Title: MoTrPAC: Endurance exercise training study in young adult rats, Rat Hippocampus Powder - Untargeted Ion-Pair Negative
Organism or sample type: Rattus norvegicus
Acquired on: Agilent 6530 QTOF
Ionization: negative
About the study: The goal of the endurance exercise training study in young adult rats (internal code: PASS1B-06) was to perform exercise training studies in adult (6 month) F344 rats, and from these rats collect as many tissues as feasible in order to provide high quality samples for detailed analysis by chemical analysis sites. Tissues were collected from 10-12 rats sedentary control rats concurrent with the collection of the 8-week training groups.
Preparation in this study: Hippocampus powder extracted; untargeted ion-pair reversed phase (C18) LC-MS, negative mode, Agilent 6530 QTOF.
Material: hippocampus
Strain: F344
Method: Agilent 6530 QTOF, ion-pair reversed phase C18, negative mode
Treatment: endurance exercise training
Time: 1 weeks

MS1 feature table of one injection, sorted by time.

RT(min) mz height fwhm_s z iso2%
7.12 672.260 2.2e3 6 1 -
7.14 347.104 2.7e3 5 - -
7.14 930.051 2.3e3 8 1 -
7.14 914.100 2.0e3 6 - -
7.14 916.033 1.6e3 8 - -
7.14 1162.003 1.1e3 5 - -
7.15 906.136 3.9e3 7 1 -
7.15 818.057 2.7e3 9 - -
7.15 1010.208 2.6e3 6 1 -
7.15 908.068 2.2e3 9 1 -
7.15 812.043 1.9e3 7 - -
7.15 1086.135 1.3e3 14 - -
7.15 804.046 1.3e3 14 - -
7.17 963.156 4.1e3 8 1 -
7.17 652.045 2.8e3 6 - -
7.17 835.118 2.7e3 8 1 -
7.17 894.050 2.2e3 10 1 -
7.17 328.937 2.0e3 8 - -
7.17 832.102 1.3e3 6 - -
7.17 902.092 1.2e3 13 - -
7.19 698.078 5.3e3 9 1 46
7.19 612.069 2.1e3 9 - -
7.19 826.103 1.2e3 10 - -
7.20 638.024 3.6e3 10 1 -
7.20 1012.630 3.3e3 8 2 -
7.20 468.130 2.1e3 10 - -
7.20 408.012 1.5e3 9 - -
7.20 962.594 1.4e3 7 - -
7.20 1071.632 1.3e3 7 2 -
7.20 778.040 1.2e3 8 - -
7.22 932.631 5.2e3 7 2 -
7.22 601.077 2.8e3 7 2 -
7.22 954.613 2.5e3 9 2 -
7.22 578.026 2.2e3 10 - -
7.22 982.151 2.1e3 9 1 -
7.22 820.089 2.1e3 10 - -
7.22 802.023 1.8e3 8 - -
7.22 655.994 1.6e3 9 - -
7.22 346.296 1.6e3 22 - -
7.22 196.029 1.5e3 6 - -
7.22 1023.619 1.4e3 6 - -
7.22 730.089 1.1e3 7 - -
7.22 856.097 1.1e3 12 - -
7.24 720.055 5.2e3 9 1 39
7.24 1015.637 3.5e3 8 2 -
7.24 802.033 1.6e3 11 - -
7.24 1065.125 1.5e3 7 - -
7.24 809.153 1.4e3 11 - -
7.24 766.085 1.4e3 9 - -
7.24 612.571 1.2e3 9 - -
7.24 881.052 1.1e3 11 - -
7.24 1132.113 1.1e3 7 1 -
7.24 880.031 1.1e3 16 - -
7.24 965.606 1.1e3 7 - -
7.25 782.059 4.7e3 14 1 21
7.25 116.929 3.7e3 7 - -
7.25 726.040 2.5e3 10 - -
7.25 1083.124 1.0e3 11 - -
7.27 119.947 1.3e3 13 - -
7.27 1045.111 1.3e3 5 - -
7.27 508.109 1.3e3 8 - -
7.27 1177.156 1.2e3 5 2 -
7.29 322.045 5.2e3 10 - -
7.29 603.048 2.2e3 7 - -
7.29 1105.108 2.1e3 9 - -
7.29 952.141 1.6e3 10 1 -
7.29 1141.104 1.1e3 12 - -
7.29 960.081 1.0e3 12 - -
7.30 1023.101 2.5e3 9 1 24
7.30 1029.113 2.3e3 9 1 -
7.30 1015.159 2.1e3 7 - -
7.30 583.076 1.5e3 7 - -
7.30 629.128 1.2e3 12 - -
7.32 604.055 2.3e3 9 1 -
7.32 1127.091 1.9e3 8 - -
7.32 404.047 1.6e3 11 - -
7.32 1092.110 1.3e3 5 - -
7.34 259.023 2.8e3 12 - -
7.34 667.078 1.8e3 11 - -
7.34 407.021 1.3e3 9 - -
7.34 502.015 1.3e3 11 - -
7.34 714.092 1.3e3 10 - -
7.34 1037.144 1.3e3 6 - -
7.34 358.946 1.2e3 12 - -
7.34 566.107 1.2e3 8 - -
7.34 927.105 1.0e3 5 - -
7.35 519.053 2.2e3 8 - -
7.35 508.032 1.3e3 14 - -
7.35 1064.067 1.1e3 10 - -
7.35 523.997 1.1e3 9 - -
7.37 61.989 3.6e3 14 - -
7.37 966.093 1.1e3 12 - -
7.37 344.024 1.1e3 9 - -
7.39 463.012 2.0e3 12 - -
7.39 480.984 1.2e3 6 - -
7.39 387.025 1.1e3 5 - -
7.40 422.997 1.7e3 17 - -
7.42 522.969 1.0e3 8 - -
7.44 700.116 1.5e3 5 - -
7.47 448.037 1.5e3 4 - -
7.47 552.063 1.5e3 8 - -
7.47 496.996 1.3e3 11 - -
7.49 103.004 4.4e3 9 - -
7.49 600.973 1.9e3 9 - -
7.49 459.029 1.6e3 9 - -
7.49 574.040 1.2e3 12 - -
7.49 726.972 1.1e3 6 - -
7.50 1024.005 4.9e3 8 1 -
7.50 157.012 1.6e3 5 - -
7.50 474.986 1.5e3 6 - -
7.50 354.999 1.4e3 5 - -
7.50 732.998 1.1e3 11 - -
7.52 458.073 4.2e3 8 1 -
7.52 480.997 3.7e3 10 - -
7.52 281.081 1.6e3 9 - -
7.54 350.110 2.5e3 9 - -
7.54 606.995 2.1e3 8 - -
7.54 476.102 1.4e3 10 - -
7.54 584.984 1.3e3 7 - -
7.54 602.107 1.1e3 7 - -
7.54 507.001 1.1e3 13 - -
7.55 187.981 2.9e3 12 - -
7.55 580.126 1.3e3 11 - -
7.59 599.021 1.8e3 7 - -
7.59 385.014 1.1e3 10 - -
7.60 591.044 2.2e3 5 - -
7.60 418.982 1.6e3 7 - -
7.60 709.069 1.5e3 4 - -
7.60 115.921 1.4e3 16 - -
7.60 347.023 1.3e3 5 - -
7.62 465.051 5.1e3 6 - -
7.62 503.041 2.7e3 13 - -
7.62 473.030 2.4e3 10 - -
7.62 117.020 2.4e3 7 - -
7.62 292.991 1.9e3 7 - -
7.62 243.013 1.7e3 8 - -
7.62 336.979 1.4e3 4 - -
7.62 717.041 1.3e3 5 - -
7.62 548.987 1.2e3 15 - -
7.62 588.014 1.1e3 10 - -
7.62 78.960 1.1e3 4 - -
7.64 130.945 5.1e3 16 - -
7.64 511.019 1.8e3 16 - -
7.64 450.981 1.6e3 4 - -
7.64 214.182 1.5e3 13 - -
7.64 550.027 1.2e3 5 - -
7.64 149.047 1.1e3 5 - -
7.64 320.957 1.0e3 8 - -
7.65 116.929 3.9e3 16 - -
7.65 374.993 2.6e3 10 - -
7.65 505.001 2.4e3 12 - -
7.65 1051.947 2.3e3 29 - -
7.65 59.015 2.2e3 26 - -
7.65 132.924 1.8e3 14 - -
7.65 456.995 1.7e3 8 - -
7.65 565.003 1.4e3 4 - -
7.65 296.184 1.3e3 16 - -
7.65 498.983 1.2e3 14 - -
7.65 89.025 1.2e3 7 - -
7.65 451.049 1.1e3 5 - -
7.67 381.011 1.6e3 14 - -
7.67 580.986 1.5e3 9 - -
7.67 119.947 1.4e3 16 - -
7.67 538.998 1.3e3 8 - -
7.67 387.025 1.1e3 13 - -
7.67 571.022 1.1e3 9 - -
7.67 638.968 1.1e3 8 - -
7.67 1041.037 1.1e3 19 - -
7.67 545.015 1.1e3 14 - -
7.69 704.119 2.5e3 6 - -
7.69 400.080 2.4e3 8 - -
7.69 569.032 2.3e3 7 - -
7.69 622.116 2.0e3 5 - -
7.69 608.117 1.7e3 4 - -
7.69 651.036 1.5e3 5 - -
7.69 463.012 1.4e3 19 - -
7.69 587.002 1.3e3 9 - -
7.69 957.968 1.2e3 38 - -
7.69 522.964 1.1e3 8 - -
7.70 481.060 2.4e3 13 - -
7.70 511.226 1.4e3 6 - -
7.70 629.052 1.1e3 6 - -
7.70 476.062 1.1e3 4 - -
7.72 585.045 4.7e3 7 1 -
7.72 607.024 2.9e3 6 1 56
7.72 520.997 2.9e3 10 1 -
7.72 563.061 2.5e3 7 - -
7.72 527.012 2.5e3 13 - -
7.72 682.139 2.1e3 7 - -
7.72 660.109 2.0e3 9 - -
7.72 303.032 1.9e3 10 - -
7.72 358.948 1.7e3 9 - -
7.72 889.031 1.7e3 5 - -
7.72 417.011 1.3e3 7 - -
7.72 574.971 1.1e3 14 - -
7.72 299.007 1.1e3 7 - -
7.74 438.993 4.3e3 8 - -
7.74 363.008 3.1e3 7 - -
7.74 489.035 2.7e3 13 - -
7.74 563.012 2.0e3 11 - -
